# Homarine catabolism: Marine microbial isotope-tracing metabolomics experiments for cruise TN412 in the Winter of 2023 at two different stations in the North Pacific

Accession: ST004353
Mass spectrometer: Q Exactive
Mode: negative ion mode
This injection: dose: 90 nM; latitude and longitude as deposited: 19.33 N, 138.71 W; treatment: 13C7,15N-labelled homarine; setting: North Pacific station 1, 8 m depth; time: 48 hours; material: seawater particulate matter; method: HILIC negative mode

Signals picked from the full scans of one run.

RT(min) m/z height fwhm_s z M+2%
0.38 125.035 4.0e4 9 - -
0.40 114.935 8.9e4 7 - -
0.40 61.003 6.0e4 14 - -
0.40 119.001 4.2e4 16 - -
0.40 128.034 2.5e4 5 - -
0.41 67.029 4.9e4 12 - -
0.41 239.113 2.7e4 6 - -
0.43 139.975 1.9e5 30 - -
0.43 416.843 1.2e5 46 - -
0.43 101.980 5.7e4 25 - -
0.43 339.905 3.5e4 5 - -
0.43 161.957 3.2e4 7 - -
0.44 114.935 8.2e4 8 - -
0.44 96.987 5.0e4 10 - -
0.44 96.008 4.9e4 6 - -
0.46 61.027 6.9e4 27 - -
0.46 101.023 3.8e4 13 - -
0.46 145.970 3.7e4 9 - -
0.46 281.249 3.7e4 8 - -
0.46 143.070 2.6e4 7 - -
0.49 107.037 4.4e4 9 - -
0.49 183.067 3.5e4 9 - -
0.49 185.083 2.7e4 10 - -
0.51 95.975 4.2e4 66 - -
0.51 122.071 2.5e4 7 - -
0.53 117.091 8.3e4 61 - -
0.53 215.010 4.1e4 22 - -
0.53 157.086 3.1e4 9 - -
0.53 112.985 3.0e4 20 - -
0.54 132.056 3.1e5 9 - -
0.54 120.056 2.4e5 7 - -
0.54 105.045 1.9e5 12 - -
0.54 133.051 1.8e5 10 - -
0.54 171.067 1.0e5 13 - -
0.54 172.062 7.0e4 16 - -
0.54 189.078 6.9e4 30 - -
0.54 134.072 6.0e4 21 - -
0.54 200.094 5.8e4 11 - -
0.54 116.024 5.0e4 18 - -
0.54 93.008 4.8e4 10 - -
0.54 119.061 4.5e4 9 - -
0.54 165.078 4.3e4 10 - -
0.54 146.035 4.2e4 11 - -
0.54 140.977 3.3e4 11 - -
0.56 147.067 1.1e5 13 - -
0.56 61.017 9.8e4 23 - -
0.56 173.083 6.4e4 14 - -
0.56 118.957 3.9e4 10 - -
0.56 216.089 3.6e4 10 - -
0.57 311.169 4.0e4 53 - -
0.59 92.024 2.8e5 21 - -
0.59 81.045 2.5e5 6 - -
0.59 68.013 2.2e5 6 - -
0.59 121.051 2.2e5 12 - -
0.59 145.051 2.0e5 13 - -
0.59 136.051 1.9e5 7 - -
0.59 148.051 1.8e5 12 - -
0.59 122.035 1.7e5 6 - -
0.59 110.035 1.6e5 4 - -
0.59 124.051 1.5e5 5 - -
0.59 123.055 1.5e5 9 - -
0.59 95.024 1.1e5 4 - -
0.59 138.066 1.0e5 7 - -
0.59 162.067 9.3e4 15 - -
0.59 96.056 8.9e4 22 - -
0.59 177.078 8.5e4 26 - -
0.59 121.040 7.2e4 21 - -
0.59 135.067 6.1e4 14 - -
0.59 135.055 5.0e4 11 - -
0.59 145.970 5.0e4 7 - -
0.59 325.185 3.9e4 6 - -
0.59 161.046 3.8e4 15 - -
0.59 164.082 3.0e4 7 - -
0.62 283.630 4.0e4 9 - -
0.64 114.935 7.6e4 14 - -
0.65 61.027 6.9e4 25 - -
0.65 221.155 3.3e4 16 - -
0.67 61.002 2.4e5 7 - -
0.68 131.035 1.7e5 5 - -
0.68 122.035 1.5e5 5 - -
0.68 124.051 1.3e5 5 - -
0.68 95.024 9.6e4 4 - -
0.68 149.046 8.6e4 9 - -
0.68 202.073 5.8e4 20 - -
0.68 137.035 5.0e4 10 - -
0.68 93.017 3.3e4 10 - -
0.68 99.044 3.3e4 8 - -
0.68 133.032 2.8e4 14 - -
0.71 400.869 3.5e4 7 - -
0.73 538.782 3.6e4 5 - -
0.73 325.185 2.9e4 8 - -
0.76 61.004 6.4e4 34 - -
0.76 222.970 2.5e4 24 - -
0.78 214.082 1.4e5 20 - -
0.78 61.036 6.8e4 42 - -
0.78 76.987 3.4e4 8 - -
0.79 108.019 3.7e4 4 - -
0.79 94.029 2.7e4 5 - -
0.81 129.055 3.6e4 46 - -
0.81 239.107 3.4e4 30 - -
0.81 99.044 2.3e4 7 - -
0.81 123.858 2.1e4 7 - -
0.82 87.008 3.9e4 29 - -
0.82 145.970 3.0e4 6 - -
0.84 227.202 3.5e4 12 - -
0.87 212.016 3.2e4 6 - -
0.87 63.991 2.8e4 14 - -
0.89 116.928 2.8e5 69 - -
0.89 114.935 6.4e4 10 - -
0.89 400.869 3.7e4 15 - -
0.92 120.056 2.9e5 4 - -
0.92 121.051 2.4e5 4 - -
0.92 105.045 2.1e5 4 - -
0.92 145.051 2.0e5 8 - -
0.92 92.024 1.9e5 4 - -
0.92 130.040 1.9e5 15 - -
0.92 131.035 1.7e5 3 - -
0.92 163.062 1.7e5 3 - -
0.92 148.051 1.7e5 4 - -
0.92 133.051 1.5e5 3 - -
0.92 136.051 1.5e5 4 - -
0.92 118.040 1.4e5 8 - -
0.92 134.035 1.4e5 4 - -
0.92 147.067 1.4e5 3 - -
0.92 171.067 1.4e5 3 - -
0.92 124.051 1.2e5 9 - -
0.92 122.035 1.2e5 9 - -
0.92 157.051 1.1e5 8 - -
0.92 144.056 9.9e4 7 - -
0.92 95.024 9.4e4 9 - -
0.92 107.024 8.3e4 8 - -
0.92 175.062 7.9e4 9 - -
0.92 97.040 6.8e4 18 - -
0.92 149.046 6.4e4 5 - -
0.92 116.024 5.9e4 7 - -
0.92 121.040 5.5e4 7 - -
0.92 125.035 5.0e4 30 - -
0.92 187.062 4.7e4 17 - -
0.92 212.019 4.1e4 8 - -
0.94 61.017 1.0e5 9 - -
0.94 186.078 7.7e4 8 - -
0.94 101.023 2.7e4 6 - -
0.95 109.941 3.3e4 28 - -
0.97 145.983 4.1e4 16 - -
0.98 177.078 7.4e4 19 - -
0.98 173.083 6.5e4 28 - -
0.98 67.029 4.6e4 7 - -
0.98 122.071 2.6e4 19 - -
0.98 226.991 2.3e4 8 - -
1.00 157.012 4.4e4 19 - -
1.00 61.037 3.8e4 16 - -
1.00 239.113 3.1e4 59 - -
1.01 256.236 1.4e5 73 - -
1.01 114.935 6.3e4 10 - -
1.01 90.970 3.3e4 7 - -
1.01 160.051 2.8e4 10 - -
1.01 165.040 2.0e4 9 - -
1.03 214.082 1.4e5 10 - -
1.03 74.993 3.6e4 22 - -
1.03 325.185 2.9e4 13 - -
1.03 112.985 2.5e4 9 - -
1.04 61.036 7.0e4 23 - -
1.06 89.013 4.7e4 8 - -
1.08 161.083 3.5e4 10 - -
1.09 145.970 2.8e4 8 - -
1.11 82.040 2.8e5 15 - -
1.11 65.013 2.7e5 15 - -
1.11 110.035 1.2e5 9 - -
1.11 108.056 6.0e4 9 - -
1.11 134.071 5.6e4 10 - -
1.11 198.079 3.7e4 18 - -
1.12 272.019 2.5e4 11 - -
1.14 147.067 7.3e4 9 - -
1.14 473.283 4.6e4 112 - -
1.14 215.010 3.4e4 18 - -
1.15 137.940 9.3e4 126 - -
1.15 90.009 6.0e4 18 - -
1.17 212.017 4.0e4 16 - -
1.17 99.044 3.2e4 12 - -
1.17 165.078 2.5e4 9 - -
1.19 74.024 2.7e4 8 - -
1.20 222.970 3.5e4 6 - -
1.22 239.060 4.6e4 8 - -
1.22 78.918 3.0e4 27 - -
1.22 148.025 2.8e4 7 - -
1.23 61.001 1.7e5 8 - -
1.23 165.040 5.7e4 11 - -
1.25 339.905 4.9e4 46 - -
1.25 283.630 3.4e4 15 - -
1.25 312.012 3.2e4 24 - -
1.27 81.045 1.6e5 6 - -
1.28 82.040 2.6e5 6 - -
1.28 92.024 2.0e5 5 - -
1.28 145.051 1.3e5 5 - -
1.28 134.072 4.8e4 10 - -
1.31 206.163 3.3e4 7 - -
1.36 107.049 3.9e4 13 - -
1.36 96.976 3.0e4 19 - -
1.38 351.046 2.0e5 10 - -
1.38 365.061 5.6e4 13 - -
